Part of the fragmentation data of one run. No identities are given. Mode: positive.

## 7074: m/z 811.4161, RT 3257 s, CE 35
	308.192 (21)
	456.223 (25)
	665.990 (83)
	679.997 (426)
	680.854 (126)
	681.484 (35)
	722.599 (128)
	723.657 (50)
	727.864 (41)
	736.535 (999)
	737.501 (213)
	780.172 (20)
	788.127 (177)
	788.856 (26)
	789.482 (36)
	792.922 (38)
	793.616 (59)
	801.690 (108)
	802.570 (37)

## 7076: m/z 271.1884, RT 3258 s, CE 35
	119.936 (61)
	149.142 (128)
	169.052 (147)
	177.040 (54)
	203.820 (149)
	205.945 (61)
	212.918 (156)
	226.985 (68)
	229.181 (294)
	231.056 (92)
	241.999 (999)
	243.215 (342)

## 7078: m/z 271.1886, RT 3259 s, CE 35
	89.064 (38)
	122.976 (26)
	137.998 (22)
	165.125 (98)
	169.092 (26)
	176.196 (264)
	179.156 (20)
	199.125 (217)
	204.201 (339)
	205.148 (101)
	206.202 (194)
	208.070 (103)
	225.925 (24)
	226.956 (181)
	229.075 (339)
	230.057 (440)
	230.906 (78)
	235.200 (123)
	241.842 (999)
	244.038 (294)
	247.950 (88)
	251.263 (57)

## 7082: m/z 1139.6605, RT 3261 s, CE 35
	1010.529 (42)
	1053.551 (33)
	1054.645 (22)
	1079.539 (70)
	1081.541 (999)
	1082.580 (637)
	1083.540 (31)
	1111.576 (25)
	1119.319 (23)
	1121.547 (410)
	1122.594 (252)

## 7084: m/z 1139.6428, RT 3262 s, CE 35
	1010.489 (51)
	1011.543 (22)
	1054.739 (25)
	1079.619 (54)
	1080.910 (79)
	1081.640 (999)
	1082.586 (684)
	1083.720 (45)
	1111.542 (34)
	1112.661 (23)
	1119.681 (23)
	1121.064 (54)
	1121.668 (379)
	1122.608 (261)
	1123.538 (21)

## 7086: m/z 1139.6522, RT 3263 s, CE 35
	1010.514 (40)
	1011.565 (25)
	1053.430 (23)
	1054.616 (22)
	1079.632 (70)
	1081.545 (999)
	1082.625 (577)
	1111.773 (21)
	1120.930 (44)
	1121.607 (354)
	1122.595 (250)

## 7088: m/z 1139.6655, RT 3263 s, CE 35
	914.670 (23)
	1010.486 (46)
	1011.540 (29)
	1053.577 (24)
	1079.750 (71)
	1080.891 (104)
	1081.614 (999)
	1082.610 (653)
	1083.697 (34)
	1111.578 (33)
	1119.881 (23)
	1121.586 (442)
	1122.570 (253)
	1123.677 (21)

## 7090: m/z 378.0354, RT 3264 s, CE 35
	308.023 (168)
	309.211 (211)
	310.004 (999)
	311.101 (130)

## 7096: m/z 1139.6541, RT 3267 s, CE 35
	1010.545 (42)
	1011.646 (30)
	1053.423 (25)
	1054.617 (25)
	1079.728 (47)
	1081.529 (999)
	1082.572 (543)
	1083.749 (63)
	1111.732 (27)
	1112.716 (25)
	1121.584 (415)
	1122.572 (255)
	1123.681 (23)

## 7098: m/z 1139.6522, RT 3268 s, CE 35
	1010.556 (35)
	1011.558 (31)
	1053.604 (38)
	1079.494 (77)
	1080.972 (128)
	1081.621 (999)
	1082.584 (699)
	1083.691 (65)
	1111.480 (39)
	1119.789 (22)
	1121.599 (426)
	1122.605 (278)
	1123.741 (32)

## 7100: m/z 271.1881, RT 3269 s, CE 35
	114.005 (109)
	167.051 (211)
	178.229 (223)
	179.171 (239)
	198.874 (115)
	204.074 (653)
	205.186 (130)
	206.166 (275)
	215.130 (147)
	229.090 (750)
	229.969 (156)
	241.979 (999)
	243.885 (557)

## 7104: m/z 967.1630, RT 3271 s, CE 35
	405.246 (22)
	519.350 (41)
	520.195 (49)
	681.374 (507)
	682.363 (999)
	683.401 (257)
	684.325 (53)
	685.359 (201)
	686.405 (359)
	687.303 (142)
	688.390 (31)
	730.673 (22)
	741.461 (23)
	801.949 (30)
	802.606 (95)
	803.573 (36)
	852.695 (22)
	853.559 (56)
	854.620 (27)
	880.261 (28)
	881.539 (23)
	919.214 (58)
	920.023 (53)
	927.477 (20)
	929.374 (34)
	933.189 (24)
	937.327 (31)
	943.042 (43)
	946.096 (37)
	946.847 (82)
	948.007 (85)
	949.407 (50)

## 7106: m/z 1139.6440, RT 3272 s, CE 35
	1010.552 (51)
	1011.582 (37)
	1053.637 (26)
	1079.671 (44)
	1081.623 (999)
	1082.617 (575)
	1083.564 (52)
	1111.723 (34)
	1121.559 (430)
	1122.653 (256)

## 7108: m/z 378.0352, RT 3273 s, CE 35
	308.007 (164)
	309.059 (159)
	310.005 (999)
	310.990 (95)

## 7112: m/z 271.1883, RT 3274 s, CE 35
	87.012 (99)
	115.056 (45)
	169.015 (134)
	179.216 (198)
	185.055 (84)
	187.106 (86)
	204.182 (844)
	206.129 (183)
	228.166 (138)
	229.185 (226)
	241.956 (999)

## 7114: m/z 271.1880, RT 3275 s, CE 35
	138.180 (70)
	168.931 (58)
	176.133 (46)
	204.075 (643)
	205.952 (284)
	207.248 (131)
	212.867 (60)
	226.130 (100)
	229.073 (39)
	240.035 (148)
	242.052 (999)
	244.109 (226)

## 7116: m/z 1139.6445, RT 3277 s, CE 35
	1010.528 (47)
	1011.627 (25)
	1053.590 (38)
	1054.662 (25)
	1079.713 (57)
	1080.928 (92)
	1081.648 (999)
	1082.613 (621)
	1083.612 (37)
	1111.557 (40)
	1112.613 (27)
	1121.619 (433)
	1122.592 (248)

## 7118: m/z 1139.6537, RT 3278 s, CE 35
	1010.487 (50)
	1011.532 (25)
	1053.608 (30)
	1079.679 (48)
	1080.839 (80)
	1081.573 (999)
	1082.578 (622)
	1083.574 (27)
	1111.646 (25)
	1119.601 (25)
	1121.574 (399)
	1122.578 (279)

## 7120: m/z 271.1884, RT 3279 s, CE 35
	140.187 (259)
	166.197 (211)
	167.016 (121)
	168.056 (469)
	170.024 (72)
	178.115 (177)
	203.960 (222)
	205.137 (137)
	205.971 (358)
	228.884 (213)
	229.947 (132)
	231.155 (79)
	233.119 (50)
	235.174 (72)
	239.790 (101)
	241.983 (999)
	244.143 (178)
	250.212 (193)
	253.861 (47)

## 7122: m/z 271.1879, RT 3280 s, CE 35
	138.167 (235)
	169.095 (404)
	175.899 (218)
	185.027 (79)
	204.178 (592)
	242.178 (999)
	247.873 (250)

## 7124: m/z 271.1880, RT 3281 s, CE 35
	134.991 (561)
	160.044 (385)
	203.199 (463)
	203.986 (897)
	210.211 (307)
	212.988 (159)
	228.126 (744)
	229.109 (342)
	229.825 (573)
	241.978 (999)

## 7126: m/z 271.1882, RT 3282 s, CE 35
	168.188 (266)
	178.139 (74)
	204.094 (174)
	206.073 (252)
	207.174 (188)
	214.047 (262)
	216.129 (296)
	229.931 (487)
	231.076 (121)
	242.019 (999)
	243.034 (256)

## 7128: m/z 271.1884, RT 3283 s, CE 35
	96.070 (109)
	135.156 (102)
	168.159 (55)
	176.115 (186)
	179.036 (67)
	203.109 (121)
	203.956 (220)
	205.075 (200)
	222.138 (92)
	228.939 (102)
	240.801 (90)
	242.004 (999)
	243.084 (171)
	244.097 (266)

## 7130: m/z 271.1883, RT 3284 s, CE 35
	182.871 (59)
	200.883 (95)
	204.142 (254)
	214.188 (212)
	224.059 (68)
	227.070 (72)
	228.284 (115)
	229.143 (93)
	229.915 (496)
	232.945 (76)
	242.055 (999)
	243.012 (74)
	258.914 (371)

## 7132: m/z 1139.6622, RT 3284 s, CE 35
	1010.455 (43)
	1011.594 (27)
	1053.675 (23)
	1079.571 (54)
	1080.861 (88)
	1081.562 (999)
	1082.590 (631)
	1083.676 (39)
	1111.663 (27)
	1119.633 (27)
	1121.058 (55)
	1121.667 (353)
	1122.584 (257)
	1123.570 (22)

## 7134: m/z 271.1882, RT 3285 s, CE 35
	135.178 (81)
	136.056 (74)
	145.812 (225)
	168.214 (85)
	195.229 (95)
	202.997 (129)
	204.156 (185)
	231.042 (349)
	241.786 (999)
	249.237 (45)

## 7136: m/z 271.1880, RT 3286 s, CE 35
	133.129 (136)
	168.159 (177)
	180.898 (115)
	204.133 (704)
	205.214 (137)
	206.169 (999)
	227.158 (357)
	242.065 (441)
	244.061 (277)
	252.027 (378)

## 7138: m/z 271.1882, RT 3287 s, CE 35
	83.107 (245)
	135.158 (88)
	167.950 (64)
	186.070 (333)
	187.240 (75)
	199.023 (197)
	204.052 (123)
	205.790 (194)
	215.086 (164)
	231.133 (125)
	242.099 (999)

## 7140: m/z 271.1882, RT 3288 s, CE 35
	203.941 (968)
	205.985 (410)
	228.953 (317)
	230.227 (381)
	242.196 (851)
	243.118 (999)
	247.263 (244)

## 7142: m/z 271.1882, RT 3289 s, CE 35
	138.043 (366)
	169.156 (60)
	176.009 (116)
	204.052 (999)
	206.225 (593)
	213.111 (503)
	214.225 (184)
	230.121 (181)
	234.133 (204)
	241.910 (489)
	244.217 (93)
	247.105 (319)
	253.263 (858)

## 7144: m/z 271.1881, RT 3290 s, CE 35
	135.094 (480)
	135.841 (61)
	166.933 (148)
	167.979 (149)
	168.906 (167)
	204.138 (48)
	206.247 (630)
	228.998 (186)
	229.842 (270)
	230.910 (324)
	242.066 (999)

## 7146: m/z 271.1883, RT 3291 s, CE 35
	93.080 (154)
	120.966 (381)
	165.096 (228)
	166.165 (56)
	168.206 (141)
	183.228 (69)
	206.092 (102)
	212.105 (201)
	225.019 (254)
	227.213 (88)
	241.950 (999)
	253.837 (97)

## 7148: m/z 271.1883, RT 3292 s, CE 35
	140.077 (249)
	204.132 (999)
	212.213 (334)
	230.876 (433)
	241.986 (562)
	243.021 (506)
	249.232 (562)
	252.285 (348)
	257.003 (559)

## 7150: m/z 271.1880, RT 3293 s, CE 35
	149.066 (83)
	195.072 (143)
	203.141 (625)
	204.088 (753)
	205.050 (513)
	224.872 (989)
	235.101 (864)
	242.058 (999)

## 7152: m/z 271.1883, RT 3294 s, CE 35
	202.257 (213)
	204.154 (120)
	242.107 (999)
	253.239 (41)

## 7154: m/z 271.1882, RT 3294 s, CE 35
	135.138 (467)
	146.131 (144)
	166.216 (219)
	168.186 (212)
	203.164 (369)
	204.007 (421)
	205.161 (113)
	206.097 (149)
	215.055 (209)
	229.955 (159)
	231.253 (348)
	242.131 (999)
	245.155 (776)

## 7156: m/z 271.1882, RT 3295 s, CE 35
	115.892 (83)
	135.075 (164)
	146.086 (167)
	156.016 (182)
	168.044 (82)
	169.209 (137)
	178.203 (57)
	199.232 (93)
	204.249 (103)
	206.179 (128)
	228.904 (139)
	234.086 (92)
	239.956 (336)
	242.066 (999)
	253.246 (256)

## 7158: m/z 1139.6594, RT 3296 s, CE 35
	1010.704 (48)
	1053.525 (21)
	1079.664 (49)
	1081.597 (999)
	1082.554 (558)
	1083.602 (38)
	1111.512 (23)
	1112.611 (21)
	1121.612 (325)
	1122.598 (194)
	1123.599 (27)

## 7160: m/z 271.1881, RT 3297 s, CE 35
	135.141 (999)
	157.155 (174)
	214.136 (122)
	225.218 (510)
	241.870 (485)
	242.996 (148)

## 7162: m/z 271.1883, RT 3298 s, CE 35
	135.103 (999)
	141.021 (426)
	203.135 (143)
	214.192 (331)
	231.089 (263)
	242.301 (53)
	243.031 (188)
	244.160 (151)

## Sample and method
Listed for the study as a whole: Arabidopsis thaliana, blank sample
Acquired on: LTQ-FT (Thermo Fisher Scientific)
This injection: ecotype: Col-0; tissue: leaf; genotype: wild-type; organism: Arabidopsis thaliana
Dataset: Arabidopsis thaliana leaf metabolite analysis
